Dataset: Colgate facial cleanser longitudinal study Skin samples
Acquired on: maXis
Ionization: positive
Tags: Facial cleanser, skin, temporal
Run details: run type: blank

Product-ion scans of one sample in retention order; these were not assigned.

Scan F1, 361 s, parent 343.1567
strong (>30%): 163.077
medium (5-30%): 125.089 139.112 141.129 249.221 251.161 309.279 341.203 341.266

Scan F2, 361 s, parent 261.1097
strong (>30%): 207.140 243.168

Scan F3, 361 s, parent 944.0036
strong (>30%): 941.508 943.992
medium (5-30%): 217.148 281.164 293.178 321.200 345.200 359.190 395.307 449.223 453.264 483.268 503.299 507.296 514.922 529.355 583.362 587.342

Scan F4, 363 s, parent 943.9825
strong (>30%): 943.991
medium (5-30%): 109.026 125.095 197.075 259.126 259.174 262.141 333.242 366.191 391.244 428.877 459.284 541.315 542.377 588.374 697.383 719.437 738.421

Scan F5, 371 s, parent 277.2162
strong (>30%): 91.054 96.054 107.086 124.119 133.098 149.018 149.131 151.109 165.124 171.094 175.113 193.131 209.146 217.195 259.202 275.200

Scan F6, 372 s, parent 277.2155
strong (>30%): 277.213
medium (5-30%): 95.084 99.080 107.088 123.121 125.096 135.077 151.114 151.147 161.134 166.085 177.128 229.998 231.111 241.197 250.226 259.178 259.215

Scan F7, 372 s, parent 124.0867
strong (>30%): 124.086
medium (5-30%): 84.059

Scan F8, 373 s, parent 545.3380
strong (>30%): 345.201 545.344
medium (5-30%): 93.074 131.067 133.097 175.096 175.116 184.073 227.124 247.207 304.188 319.084 319.192 357.254 433.246 468.370 495.256 543.334

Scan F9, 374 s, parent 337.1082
strong (>30%): 337.107
medium (5-30%): 208.129 233.150 233.226 255.077 255.120 277.125 317.209 318.247 321.253 321.311 335.221
weak (<5%): 144.938 254.153 335.126

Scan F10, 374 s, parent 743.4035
strong (>30%): 483.367 484.373
medium (5-30%): 171.101 227.131 313.275 381.231 485.369 741.421
weak (<5%): 153.092 289.134 296.246 311.230 723.430

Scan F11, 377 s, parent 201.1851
strong (>30%): 201.182
medium (5-30%): 95.082 117.090 149.120 174.187 183.165
weak (<5%): 80.869 89.057 149.190

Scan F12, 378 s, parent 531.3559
strong (>30%): 227.131 245.138 343.251 344.252 513.331 514.346 529.345 531.359
medium (5-30%): 124.085 189.116 223.170 276.896 302.181 311.186 369.240 371.243 387.284 495.325

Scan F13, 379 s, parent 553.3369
strong (>30%): 553.334
medium (5-30%): 95.050 99.080 116.962 165.089 184.077 184.100 213.115 217.189 237.115 261.084 273.198 343.258 393.230 409.229 425.189 533.348 538.328

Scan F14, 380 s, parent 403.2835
strong (>30%): 403.279
medium (5-30%): 141.019 143.102 163.037 168.067 170.017 187.024 187.115 193.169 210.842 238.187 245.128 264.167 289.148 297.242 301.274 385.286 387.258

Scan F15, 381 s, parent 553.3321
strong (>30%): 553.336
medium (5-30%): 99.072 101.060 123.081 183.099 194.126 207.114 209.110 227.125 268.143 313.279 369.211 371.245 373.235 389.259 544.961 551.320 551.352

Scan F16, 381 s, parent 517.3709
strong (>30%): 517.376
medium (5-30%): 81.070 95.082 115.958 143.100 151.115 153.090 165.097 169.087 218.118 223.097 245.139 297.031 325.136 481.346 501.317 515.298 515.375

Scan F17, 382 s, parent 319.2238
strong (>30%): 319.222
medium (5-30%): 97.031 169.193 215.037 215.120 317.208
weak (<5%): 277.027

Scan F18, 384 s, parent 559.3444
strong (>30%): 93.072 125.100 165.091 177.111 183.016 186.160 231.145 245.225 257.194 263.212 271.279 276.168 345.169 369.247 439.274 528.209 557.358 559.352

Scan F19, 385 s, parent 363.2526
strong (>30%): 363.249
medium (5-30%): 159.115 189.108 203.184 207.142 232.080 249.066 267.192 284.275 302.141 305.219 315.173 321.072 329.295 343.258 347.220 361.232 361.273

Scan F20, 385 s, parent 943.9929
strong (>30%): 401.196 943.990
medium (5-30%): 147.115 201.131 219.169 224.027 225.039 245.142 249.110 264.140 367.220 372.235 485.242 493.277 889.558 924.457 940.591 941.571

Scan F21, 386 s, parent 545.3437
strong (>30%): 95.082 160.117 177.160 209.156 215.179 241.159 279.193 284.971 305.203 319.228 337.242 345.180 356.286 375.156 466.278 543.323 543.361 545.348

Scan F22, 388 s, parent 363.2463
strong (>30%): 363.247
medium (5-30%): 134.091 175.999 195.124 229.156 263.082 265.141 271.041 279.233 320.234 322.206 343.265 344.300 361.176
weak (<5%): 144.110 336.140 348.135 361.127

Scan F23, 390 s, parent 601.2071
strong (>30%): 601.205
medium (5-30%): 119.085 129.063 143.105 149.135 151.106 173.129 184.075 233.074 249.159 273.142 279.244 305.216 320.243 381.097 598.383 599.357 599.423

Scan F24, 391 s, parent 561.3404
strong (>30%): 559.316 561.341
medium (5-30%): 137.068 183.110 233.198 235.123 243.133 248.170 261.016 279.121 302.211 337.190 355.274 367.210 431.243 445.283 469.345 559.389

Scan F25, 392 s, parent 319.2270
strong (>30%): 173.099 277.110 277.210 283.264 299.915

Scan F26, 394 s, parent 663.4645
strong (>30%): 663.463
medium (5-30%): 661.378
weak (<5%): 95.083 171.119 177.126 184.077 239.181 335.158 363.248 364.130 365.267 383.204 401.318 419.305 421.339 553.258 585.403 609.407

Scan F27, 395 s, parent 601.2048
strong (>30%): 601.204
medium (5-30%): 153.088 221.145 231.131 233.080 239.120 265.137 277.183 329.205 345.207 381.100 427.762 465.321 479.169 554.445 565.403 599.354 599.417

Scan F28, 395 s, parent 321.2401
strong (>30%): 321.238
medium (5-30%): 171.101 177.164 187.097 261.183 263.203 263.244 273.140 303.234

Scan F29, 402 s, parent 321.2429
strong (>30%): 321.239
medium (5-30%): 279.160 295.256 319.162 319.194

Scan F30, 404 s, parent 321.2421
strong (>30%): 89.027 127.110 145.090 159.103 167.101 173.154 189.112 219.166 281.216 303.209 319.144
medium (5-30%): 139.075

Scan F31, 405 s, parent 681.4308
strong (>30%): 681.430
medium (5-30%): 295.226 493.326 494.326 679.419
weak (<5%): 105.072 161.115 186.140 227.130 253.155 257.186 361.239 443.277 451.317 541.360 663.422 665.451 678.458

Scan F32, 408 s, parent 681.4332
strong (>30%): 681.432
weak (<5%): 83.047 165.125 179.107 183.105 193.087 223.123 275.206 285.023 293.171 305.085 377.230 492.334 493.325 647.405 678.448 679.423 679.486

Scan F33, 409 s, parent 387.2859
strong (>30%): 387.287
medium (5-30%): 99.081 161.059 179.137 215.125 221.191
weak (<5%): 143.966 319.856

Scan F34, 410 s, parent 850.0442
strong (>30%): 808.004 850.050
medium (5-30%): 191.135 237.144 245.937 279.125 328.967 335.147 343.218 349.200 425.215 539.372 543.963 675.994 808.996 810.023 847.520 848.493

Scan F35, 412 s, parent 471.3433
strong (>30%): 471.340
medium (5-30%): 96.053 155.113 172.119 183.101 194.089 232.205 277.131 293.253 293.288 325.283 350.046 355.276 359.286 404.252 439.173 451.325 469.328

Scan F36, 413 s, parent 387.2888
strong (>30%): 387.289
medium (5-30%): 119.080 123.079 172.121 241.189 264.244 313.275 329.202 341.231 385.281
weak (<5%): 249.210

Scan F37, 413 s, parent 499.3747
strong (>30%): 497.373 499.381
medium (5-30%): 204.170 205.162 223.214 227.126 228.182 231.148 293.132 293.204 297.101 329.316 333.114 347.227 381.201 421.100 481.335 484.367

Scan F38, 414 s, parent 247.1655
strong (>30%): 124.087 247.169
medium (5-30%): 125.091

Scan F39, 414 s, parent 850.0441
strong (>30%): 808.003 850.055
medium (5-30%): 209.077 241.132 248.932 269.958 278.190 359.946 451.948 543.964 543.998 592.004 675.985 676.989 809.005 809.087 847.531 848.511

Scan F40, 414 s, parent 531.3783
strong (>30%): 189.162 471.361 529.348
medium (5-30%): 183.117 233.118 239.097 241.206 249.185 277.178 323.278 328.282 381.269 391.254 446.257 470.353 494.360 513.335 515.395

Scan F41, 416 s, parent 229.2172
strong (>30%): 117.031 155.141 184.973 187.172
medium (5-30%): 135.112

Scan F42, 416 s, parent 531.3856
strong (>30%): 529.350 531.380
medium (5-30%): 93.071 105.069 161.099 170.107 181.147 185.137 189.127 190.176 210.120 213.107 233.151 243.136 367.209 399.278 414.287 493.353

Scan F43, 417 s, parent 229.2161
strong (>30%): 229.213
medium (5-30%): 101.061 141.096 187.992 210.093 210.193

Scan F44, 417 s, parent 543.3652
strong (>30%): 109.104 217.159 225.162 261.158 263.042 299.208 319.115 371.255 375.172 388.207 405.329 423.340 425.341 465.336 478.364 483.339 541.363 543.361

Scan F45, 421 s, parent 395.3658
strong (>30%): 395.371
medium (5-30%): 95.134 112.118 121.102 123.118 125.136 145.104 147.120 159.116 160.122 173.134 187.152 199.157 217.190 241.189 307.076 355.225 393.262

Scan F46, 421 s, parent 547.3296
strong (>30%): 263.049 375.169 487.297 545.346
medium (5-30%): 227.135 233.160 260.160 319.105 337.293 376.174 417.228 429.276 431.235 451.341 456.364 488.300 509.274 545.384

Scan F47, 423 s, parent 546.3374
strong (>30%): 263.043 431.233 487.295
medium (5-30%): 111.055 133.100 159.066 189.169 241.199 245.199 267.217 312.226 319.107 375.172 376.187 488.306 489.315 525.383 543.352

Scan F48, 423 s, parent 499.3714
strong (>30%): 499.377
medium (5-30%): 125.099 157.107 165.071 209.079 211.129 233.119 235.115 237.182 241.109 243.094 299.233 371.203 377.243 397.351 482.348 483.383 497.350

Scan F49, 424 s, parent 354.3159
strong (>30%): 99.064 115.063 147.079 230.138 331.302 332.303 335.280 337.275 338.351 354.312
medium (5-30%): 107.943 124.082 214.152 247.229 313.293 321.252 335.971 337.310

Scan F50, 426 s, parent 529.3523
strong (>30%): 153.088 161.126 166.090 182.082 221.123 231.133 233.115 239.155 277.208 281.147 281.241 287.187 291.204 319.223 526.377 527.330 527.385 529.351

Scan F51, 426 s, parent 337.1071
strong (>30%): 337.107
medium (5-30%): 135.115 177.162 189.110 277.229 335.213 335.251
weak (<5%): 325.349

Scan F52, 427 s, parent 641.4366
strong (>30%): 167.105 641.436
medium (5-30%): 97.064 205.116 215.140 217.194 226.178 275.168 305.201 323.199 337.102 358.265 453.339 583.370 597.411 601.306 623.419 639.427

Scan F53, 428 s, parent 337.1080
strong (>30%): 337.105
medium (5-30%): 165.122 175.110 181.120 195.101 291.202 334.233 335.200 335.256
weak (<5%): 295.084 321.320

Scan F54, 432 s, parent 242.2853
strong (>30%): 242.283
medium (5-30%): 159.138

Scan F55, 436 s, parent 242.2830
strong (>30%): 242.281
medium (5-30%): 121.104 200.075 205.195

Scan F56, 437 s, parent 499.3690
strong (>30%): 110.069 497.273 497.367
medium (5-30%): 113.053 169.081 241.156 242.182 243.118 285.183 305.164 375.221 405.314 414.334 417.296 441.330 449.319 464.341 481.339

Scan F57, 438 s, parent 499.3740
strong (>30%): 497.351 499.373
medium (5-30%): 83.086 123.078 167.139 215.137 237.222 261.129 267.144 284.179 294.293 319.223 367.280 371.269 442.322 480.853 481.329 497.234

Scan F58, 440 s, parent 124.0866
strong (>30%): 124.087
medium (5-30%): 83.061

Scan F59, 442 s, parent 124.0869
strong (>30%): 124.087
medium (5-30%): 123.115 123.961 124.032

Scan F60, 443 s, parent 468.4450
strong (>30%): 468.443
medium (5-30%): 81.068 85.060 95.053 97.063 103.040 111.076 123.111 133.102 171.012 211.127 227.139 289.222 311.298 313.283 328.319 351.307 368.353

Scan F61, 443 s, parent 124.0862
strong (>30%): 124.086
medium (5-30%): 121.966

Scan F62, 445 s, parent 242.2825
strong (>30%): 242.286
medium (5-30%): 143.113 185.150 195.177 226.179

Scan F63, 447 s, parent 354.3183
strong (>30%): 243.179 331.304 335.292 354.316
medium (5-30%): 95.016 97.102 117.074 145.097 177.128 307.302 332.301 333.300 336.299 337.204 338.344 352.169
weak (<5%): 336.068

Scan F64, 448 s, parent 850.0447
strong (>30%): 807.999 850.050
medium (5-30%): 309.174 340.927 345.201 349.191 369.069 421.350 431.945 451.944 465.329 471.224 482.296 563.970 675.998 677.012 696.010 808.993

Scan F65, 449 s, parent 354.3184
strong (>30%): 331.301 354.315
medium (5-30%): 125.094 135.082 167.108 181.089 239.235 261.221 265.127 276.272 293.257 293.291 295.166 313.292 315.282 332.307 335.295

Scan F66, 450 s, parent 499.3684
strong (>30%): 125.106 170.118 187.151 190.126 196.868 227.134 241.196 297.227 482.389 496.331 497.351
medium (5-30%): 123.119 179.107 183.097 229.191 450.785 481.388 497.230

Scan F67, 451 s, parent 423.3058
strong (>30%): 423.304
medium (5-30%): 91.054 109.100 196.129 216.180 229.107 266.205 267.262 277.169 292.219 317.253 321.051 325.214 376.329 386.335 389.306 399.809 407.323

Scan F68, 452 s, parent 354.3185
strong (>30%): 99.065 131.088 331.298 354.321
medium (5-30%): 121.062 130.070 137.054 148.079 173.080 177.058 181.084 230.143 231.144 245.230 291.206 303.274 332.315 335.283

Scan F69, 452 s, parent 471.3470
strong (>30%): 471.340
medium (5-30%): 95.052 95.083 169.094 175.114 203.177 204.189 217.107 219.215 287.163 295.297 309.145 313.218 409.323 411.294 451.350 469.363 469.444

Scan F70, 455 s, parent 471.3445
strong (>30%): 471.341
medium (5-30%): 89.060 135.082 162.095 181.113 188.147 216.144 263.233 279.194 282.223 294.215 297.242 334.311 348.247 385.276 409.348 425.331 469.344

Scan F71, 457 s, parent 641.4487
strong (>30%): 99.044 107.052 109.104 111.078 175.112 187.072 207.135 213.123 396.374 399.314 418.261 425.233 435.326 437.339 623.427 638.434 639.382 639.447

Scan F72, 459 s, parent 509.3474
strong (>30%): 509.351
medium (5-30%): 133.108 139.108 143.109 183.121 191.094 195.111 211.136 241.206 261.167 287.107 291.232 333.220 339.323 426.387 452.377 465.347 507.362

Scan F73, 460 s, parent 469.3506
strong (>30%): 469.350
medium (5-30%): 97.066 97.099 111.042 161.139 191.108 197.227 203.184 207.136 293.264 303.201 325.183 383.292 417.332 451.361 453.346 467.299 467.344

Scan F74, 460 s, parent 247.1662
strong (>30%): 124.086 137.058
medium (5-30%): 165.112 206.141
